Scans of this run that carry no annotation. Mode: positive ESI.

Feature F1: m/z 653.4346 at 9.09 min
+++ [> 50 %] at m/z 371.1883.
++ [15–50 %] at m/z 215.0577, 271.0848, 353.1767, 372.1917, 373.1896.
+ [≤ 15 %] at m/z 189.0066, 191.0216, 203.0225, 217.0528, 243.0535, 257.0678, 273.0799, 284.0923, 286.0890, 289.0955, 291.0911, 297.0985, 299.1144, 350.1550, 351.1589, 355.1770, 370.1902, 374.1891, 375.1842, 391.1988, 393.1982, 653.4297.

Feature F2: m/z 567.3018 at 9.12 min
+++ [> 50 %] at m/z 567.2961.
+ [≤ 15 %] at m/z 104.1079, 135.0801, 165.0883, 241.0588, 271.1065, 323.1434, 390.2592, 445.3868, 508.2792, 565.3708.

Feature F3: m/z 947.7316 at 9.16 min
+++ [> 50 %] at m/z 484.3520, 485.3586.
++ [15–50 %] at m/z 486.3634.
+ [≤ 15 %] at m/z 321.2759, 483.3445, 487.3646.

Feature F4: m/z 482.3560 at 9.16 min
+++ [> 50 %] at m/z 165.0906, 321.2757.
++ [15–50 %] at m/z 322.2764.
+ [≤ 15 %] at m/z 166.0953, 191.1030, 311.1921, 321.2006, 339.2179.

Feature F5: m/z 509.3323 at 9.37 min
+++ [> 50 %] at m/z 165.0913, 205.1223, 245.0478.
++ [15–50 %] at m/z 246.0497, 285.0792.
+ [≤ 15 %] at m/z 107.0804, 123.1162, 143.0853, 147.0903, 149.0966, 151.0785, 159.0791, 159.1181, 163.0717, 166.0964, 173.0944, 179.1035, 185.0846, 187.1118, 191.1027, 201.1257, 205.0185, 206.1277, 214.0660, 231.0343, 247.0446, 283.2626, 286.0918.

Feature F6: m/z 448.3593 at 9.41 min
+++ [> 50 %] at m/z 191.1065.
++ [15–50 %] at m/z 164.0832, 192.1094.
+ [≤ 15 %] at m/z 151.0750, 152.0820, 165.0881, 189.0889, 190.0953, 203.1055, 412.3332, 430.3423.

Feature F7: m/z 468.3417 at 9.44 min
+++ [> 50 %] at m/z 151.0755.
++ [15–50 %] at m/z 321.2758.
+ [≤ 15 %] at m/z 95.0852, 109.1003, 147.1132, 152.0798, 177.0876, 189.0873, 191.1076, 201.1627, 203.1062, 205.1256, 207.0282, 213.0920, 217.1250, 221.1156, 225.0417, 231.1381, 235.1542, 243.0555, 244.0517, 261.0674, 353.2408, 389.0944, 407.1039, 431.3513, 432.3527, 468.3459.

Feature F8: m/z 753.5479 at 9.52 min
+++ [> 50 %] at m/z 592.4348.
++ [15–50 %] at m/z 593.4383, 610.4468.
+ [≤ 15 %] at m/z 165.0927, 328.1584, 594.4442, 608.4355, 611.4537, 626.4396, 717.5223, 718.5223, 733.4972, 751.5202.

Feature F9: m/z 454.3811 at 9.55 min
+++ [> 50 %] at m/z 173.1055.
++ [15–50 %] at m/z 137.0586, 174.1108, 201.1647.
+ [≤ 15 %] at m/z 78.0393, 95.0822, 102.0251, 105.0645, 119.0683, 133.0979, 145.1017, 159.1136, 160.1138, 165.0940, 175.1514, 177.1631, 179.0441, 181.1223, 187.1499, 189.1677, 190.1337, 199.1449, 201.9959, 203.1812, 215.1810, 247.1683.

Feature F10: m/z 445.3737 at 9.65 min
+++ [> 50 %] at m/z 165.0900.
++ [15–50 %] at m/z 149.0955, 151.0738, 329.1975.
+ [≤ 15 %] at m/z 96.0874, 97.1024, 121.0991, 133.1018, 137.0925, 147.1149, 148.0760, 149.0723, 152.0763, 159.1176, 165.0560, 166.0925, 185.1009, 191.1062, 260.1890, 293.1674, 311.1905, 312.1917, 330.2065, 352.2193, 443.2361.

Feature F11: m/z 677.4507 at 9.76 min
+++ [> 50 %] at m/z 677.4429.
++ [15–50 %] at m/z 184.0731.
+ [≤ 15 %] at m/z 212.1548, 522.2260, 619.4410.

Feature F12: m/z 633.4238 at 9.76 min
+++ [> 50 %] at m/z 633.4189.
+ [≤ 15 %] at m/z 111.1225, 135.0428, 164.1197, 169.0419, 399.0098, 575.4117.

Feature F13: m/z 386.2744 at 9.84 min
+++ [> 50 %] at m/z 135.0426.
++ [15–50 %] at m/z 303.1820.
+ [≤ 15 %] at m/z 91.0546, 96.0887, 107.0894, 131.0498, 136.0470, 145.0657, 161.0618, 175.0747, 181.0487, 264.2319, 285.1772, 286.1805, 313.1788, 321.1988, 383.3382, 384.3459.

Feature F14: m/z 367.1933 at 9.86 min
+++ [> 50 %] at m/z 174.9903, 189.0061.
++ [15–50 %] at m/z 116.9830, 148.9600, 157.0159, 170.9931, 173.0101, 176.9890, 177.0121, 181.0524, 185.0118, 191.0011, 199.0251, 203.0197, 299.1316.
+ [≤ 15 %] at m/z 118.9700, 130.9996, 134.9912, 140.9800, 145.0146, 155.0404, 163.0255, 179.0037, 187.0330, 210.9217, 297.1138, 303.1848, 319.1581.

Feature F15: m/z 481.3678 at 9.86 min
+++ [> 50 %] at m/z 481.3661.
++ [15–50 %] at m/z 479.3387.
+ [≤ 15 %] at m/z 165.0922, 166.0934, 205.1138, 225.0914, 226.0951, 297.1831, 303.1767, 305.2064, 311.8254, 317.2420, 319.2261, 319.2582, 320.2605, 321.2802, 397.3103, 425.2654, 451.3540, 452.3544, 479.2913.

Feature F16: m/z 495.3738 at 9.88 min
+++ [> 50 %] at m/z 303.1850.
++ [15–50 %] at m/z 285.1733.
+ [≤ 15 %] at m/z 184.0737, 229.2260, 267.1615, 304.1873, 307.1042, 321.1949.

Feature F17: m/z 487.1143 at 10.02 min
+++ [> 50 %] at m/z 485.1114, 485.3613.
++ [15–50 %] at m/z 487.1096.
+ [≤ 15 %] at m/z 145.1004, 187.0303, 209.0751, 321.2755.

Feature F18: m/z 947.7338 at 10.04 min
+++ [> 50 %] at m/z 485.3594.
++ [15–50 %] at m/z 484.3521, 486.3634.
+ [≤ 15 %] at m/z 321.2740, 487.3677.

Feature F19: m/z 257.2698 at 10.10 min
+++ [> 50 %] at m/z 102.0891, 257.2677.
++ [15–50 %] at m/z 88.0750, 95.0822, 115.9615, 176.8536, 225.8892, 228.8953, 228.9336, 234.8942, 246.9101.
+ [≤ 15 %] at m/z 133.9744, 249.8580.

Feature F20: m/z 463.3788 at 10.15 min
+++ [> 50 %] at m/z 165.0894, 205.1208.
++ [15–50 %] at m/z 149.0945, 206.1227.
+ [≤ 15 %] at m/z 137.0978, 146.1012, 151.0774, 154.0969, 166.1003, 167.1008, 175.1485, 178.0997, 179.1046, 187.1120, 189.0843, 190.0956, 191.1096, 203.1081, 203.1473, 204.1177, 205.0775, 220.2189, 223.0602, 225.0382, 281.0515, 299.0594, 303.2329, 444.3739.

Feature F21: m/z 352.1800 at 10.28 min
+++ [> 50 %] at m/z 174.9876, 185.0115, 189.0045, 203.0228.
++ [15–50 %] at m/z 130.9995, 140.9816, 151.0058, 154.9988, 157.0164, 167.0397, 169.0173, 170.9932, 181.0516, 183.0317, 187.0061, 191.0015, 195.0722, 199.0282, 201.0203, 327.1620.
+ [≤ 15 %] at m/z 116.9816, 142.9994, 145.0120, 158.0189, 162.9994, 179.0397, 205.0147, 213.0392.

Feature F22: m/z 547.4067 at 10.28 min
+++ [> 50 %] at m/z 311.1892, 329.1995.
++ [15–50 %] at m/z 293.1776, 312.1913.
+ [≤ 15 %] at m/z 330.2034, 334.2018.

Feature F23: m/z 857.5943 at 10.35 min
+++ [> 50 %] at m/z 440.2884.
++ [15–50 %] at m/z 283.0186, 441.2932.
+ [≤ 15 %] at m/z 277.2153, 442.2964, 595.4733.

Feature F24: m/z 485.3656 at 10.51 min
+++ [> 50 %] at m/z 321.2758, 483.3489.
++ [15–50 %] at m/z 322.2756, 483.3853.
+ [≤ 15 %] at m/z 123.0450, 144.0179, 149.1328, 161.1324, 203.0655, 227.0914, 253.1623, 279.1822, 319.2155, 320.2621, 323.2949, 482.3482.

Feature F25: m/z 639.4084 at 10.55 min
+++ [> 50 %] at m/z 639.4022.
+ [≤ 15 %] at m/z 177.0884, 189.1760, 221.1151, 244.9245, 261.1399, 274.1436, 311.1884, 313.2760, 319.0063, 326.1977, 485.3052, 547.3407, 548.3467, 565.3406, 621.3929, 622.4025, 637.4768.

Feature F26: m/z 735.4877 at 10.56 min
+++ [> 50 %] at m/z 735.4844.
++ [15–50 %] at m/z 184.0743.
+ [≤ 15 %] at m/z 185.0746, 394.2468, 461.3021, 733.4409, 733.5143.

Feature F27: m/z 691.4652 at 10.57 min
+++ [> 50 %] at m/z 691.4617.
++ [15–50 %] at m/z 184.0719.
+ [≤ 15 %] at m/z 108.0742, 234.2377, 277.1686, 340.9297, 540.0276.

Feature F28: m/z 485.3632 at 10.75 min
+++ [> 50 %] at m/z 321.2762, 485.3592.
++ [15–50 %] at m/z 322.2792.
+ [≤ 15 %] at m/z 187.0699, 227.1057, 323.2875, 483.3511.

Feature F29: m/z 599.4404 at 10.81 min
+++ [> 50 %] at m/z 337.2042.
++ [15–50 %] at m/z 319.1938, 338.2090.
+ [≤ 15 %] at m/z 165.0916, 171.1153, 221.1516, 320.1972, 339.2090, 355.2163.

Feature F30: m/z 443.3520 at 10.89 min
+++ [> 50 %] at m/z 149.0946.
++ [15–50 %] at m/z 188.0704.
+ [≤ 15 %] at m/z 105.0689, 109.1009, 121.0995, 146.0592, 150.0986, 159.0902, 165.0897, 205.0975, 339.2234.

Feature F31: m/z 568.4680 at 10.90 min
+++ [> 50 %] at m/z 368.3542.
++ [15–50 %] at m/z 123.1157, 311.2925, 369.3557.
+ [≤ 15 %] at m/z 102.0921, 128.1095, 173.1146, 221.8916, 301.6946, 312.2964, 328.3229, 329.3275, 370.3578, 394.3685.

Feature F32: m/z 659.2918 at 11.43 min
+++ [> 50 %] at m/z 659.2877.
+ [≤ 15 %] at m/z 131.0466, 209.0650, 253.1124, 335.2526, 345.2027, 469.2325.

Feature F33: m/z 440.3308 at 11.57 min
+++ [> 50 %] at m/z 440.3248.
++ [15–50 %] at m/z 158.0338.
+ [≤ 15 %] at m/z 113.0030, 133.0990, 135.1159, 147.1140, 149.1286, 159.0360, 160.0513, 161.1322, 169.0252, 176.0508, 176.9981, 189.0103, 189.1643, 190.9974, 199.0736, 200.0789, 205.0152, 217.0762, 260.1260, 305.2805, 306.2879, 368.1953, 369.1922, 422.3142, 425.3084, 426.3079.

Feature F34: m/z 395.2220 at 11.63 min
+++ [> 50 %] at m/z 174.9890, 189.0055.
++ [15–50 %] at m/z 116.9702, 118.9792, 130.9996, 142.9992, 145.0168, 148.9631, 155.0349, 157.0177, 170.9944, 173.0130, 176.9868, 177.0056, 185.0117, 191.0006, 195.0663, 199.0279, 203.0199, 209.0828.
+ [≤ 15 %] at m/z 163.0254, 171.0350, 181.0527, 184.9880, 187.0029, 201.0284, 205.0201, 331.1823.

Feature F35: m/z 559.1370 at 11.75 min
+++ [> 50 %] at m/z 559.1309.
+ [≤ 15 %] at m/z 167.0604, 175.1602, 223.0617, 224.0707, 225.0600, 226.0441, 227.0395, 254.0986, 267.9990, 268.9897, 285.0097, 286.0082, 287.0088, 288.0048, 299.0609, 300.0620, 301.0640, 302.0606, 355.0705, 356.0729, 357.0725, 358.0696, 361.0308, 373.1112.

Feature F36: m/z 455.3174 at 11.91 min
+++ [> 50 %] at m/z 173.0206.
++ [15–50 %] at m/z 455.3109.
+ [≤ 15 %] at m/z 165.0931, 174.0237, 191.0334, 209.0713, 256.2617, 265.1136, 275.1600.

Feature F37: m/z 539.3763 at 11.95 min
+++ [> 50 %] at m/z 395.2575, 539.3731.
++ [15–50 %] at m/z 396.2582.
+ [≤ 15 %] at m/z 239.0441, 256.2612, 257.0483, 257.2691, 282.2863, 283.2597, 284.2997, 311.2941, 400.1898, 536.2705, 537.2823.

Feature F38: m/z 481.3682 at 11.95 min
+++ [> 50 %] at m/z 481.3673.
+ [≤ 15 %] at m/z 153.9890, 157.0143, 157.9838, 167.9677, 185.0108, 200.0034, 209.8752, 212.9002, 213.9722, 226.0564, 226.9036, 229.8994, 230.9026, 233.9006, 246.8860, 250.8994, 254.9427, 299.9616, 302.9408, 306.9427, 312.9515, 314.9301, 319.2465, 328.9248, 353.9536, 382.9621, 441.3329.

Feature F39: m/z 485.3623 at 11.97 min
+++ [> 50 %] at m/z 485.3629.
+ [≤ 15 %] at m/z 104.1079, 159.9839, 183.0613, 203.0659, 205.0129, 211.0442, 221.0830, 228.2269, 287.1615, 339.2153, 352.1765, 358.2379, 482.3700, 483.3602.

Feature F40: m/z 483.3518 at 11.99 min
+++ [> 50 %] at m/z 483.3459.
++ [15–50 %] at m/z 481.3663.
+ [≤ 15 %] at m/z 142.9773, 163.0004, 165.0911, 231.0957, 243.1291, 362.0201, 481.3195.

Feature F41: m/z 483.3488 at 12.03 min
+++ [> 50 %] at m/z 483.3460.
++ [15–50 %] at m/z 481.3627.
+ [≤ 15 %] at m/z 175.0695, 191.1762, 223.0942, 227.1015, 235.1769, 257.9384, 339.2175.

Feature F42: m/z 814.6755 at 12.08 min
+++ [> 50 %] at m/z 481.3658.
++ [15–50 %] at m/z 184.0746, 482.3717.
+ [≤ 15 %] at m/z 245.1495, 277.2239, 355.1680, 357.1786, 359.1548, 437.2152, 481.2893, 483.3512, 484.3491, 811.5499.

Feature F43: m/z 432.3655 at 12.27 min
+++ [> 50 %] at m/z 151.0746, 414.3482.
++ [15–50 %] at m/z 150.0689, 191.1062, 415.3528.
+ [≤ 15 %] at m/z 105.0708, 152.0816, 164.0838, 177.0893, 189.0927, 192.1114.

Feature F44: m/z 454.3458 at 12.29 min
+++ [> 50 %] at m/z 454.3423.
++ [15–50 %] at m/z 172.0494.
+ [≤ 15 %] at m/z 79.0537, 95.0900, 172.0182, 173.0550, 189.0074, 190.0583, 191.1082, 205.0117, 213.0903, 283.2716, 305.2810.

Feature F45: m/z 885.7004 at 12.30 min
+++ [> 50 %] at m/z 454.3415.
++ [15–50 %] at m/z 455.3453.
+ [≤ 15 %] at m/z 456.3471.

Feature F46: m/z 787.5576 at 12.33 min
+++ [> 50 %] at m/z 787.5470.
++ [15–50 %] at m/z 184.0727.
+ [≤ 15 %] at m/z 175.1413, 185.0781, 239.2372, 355.2646, 357.2783, 358.2900, 395.2539, 396.2502, 397.2683, 415.2828, 454.3388, 524.5024, 525.5098, 771.5609.

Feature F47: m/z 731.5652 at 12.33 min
+++ [> 50 %] at m/z 357.2767.
++ [15–50 %] at m/z 134.9806, 175.1495, 184.0727, 358.2760, 621.4854.
+ [≤ 15 %] at m/z 149.1324, 161.1338, 163.1457, 173.1346, 184.0529, 185.0477, 187.1478, 216.1832, 243.2096, 245.2169, 247.1747, 255.2128, 303.2043, 309.2616, 321.2673, 337.2375, 339.2652, 355.2715, 359.2847, 599.5523, 600.5038, 619.4741.

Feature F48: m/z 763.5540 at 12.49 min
+++ [> 50 %] at m/z 184.0728, 355.2615.
++ [15–50 %] at m/z 185.0754, 309.2593, 337.2556, 356.2733, 357.2807, 373.2676.
+ [≤ 15 %] at m/z 144.1123, 177.1686, 186.0734, 201.1635, 202.1633, 245.1507, 261.1878, 279.0795, 310.2565, 319.2423, 338.2522, 358.2800, 374.2826, 406.3304, 426.2192, 426.2667, 727.5359, 729.5472, 760.5701.

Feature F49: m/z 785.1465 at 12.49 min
+++ [> 50 %] at m/z 184.0728.
+ [≤ 15 %] at m/z 124.9980, 185.0774, 524.4988, 525.5084, 785.1414.

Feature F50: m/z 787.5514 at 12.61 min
+++ [> 50 %] at m/z 184.0725.
++ [15–50 %] at m/z 787.5432.
+ [≤ 15 %] at m/z 185.0741, 312.2786, 413.2687, 524.5038, 525.4985, 526.4964, 785.5844.

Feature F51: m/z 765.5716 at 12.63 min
+++ [> 50 %] at m/z 309.2583, 355.2624, 357.2786, 373.2736.
++ [15–50 %] at m/z 184.0708, 356.2656, 358.2788, 374.2762, 391.2858.
+ [≤ 15 %] at m/z 107.0825, 149.1349, 195.0072, 201.1640, 207.1418, 215.1800, 221.1579, 229.1561, 247.1685, 261.1917, 273.1886, 310.2596, 321.2556, 337.2537, 338.2537, 339.2687, 355.2106, 373.2265, 375.2788.

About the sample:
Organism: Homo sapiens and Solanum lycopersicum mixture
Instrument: maXis
Study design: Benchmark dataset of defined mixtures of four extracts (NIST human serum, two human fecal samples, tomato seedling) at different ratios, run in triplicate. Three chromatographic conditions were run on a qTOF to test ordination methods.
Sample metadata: serum percent: 50; material: mixture of human serum (NIST SRM 1950), human fecal extracts and tomato seedling extract; extract: 70/30 methanol/water, SPE Oasis HLB
Dataset: Gradient benchmark dataset for ordination methods (q-TOF data only)
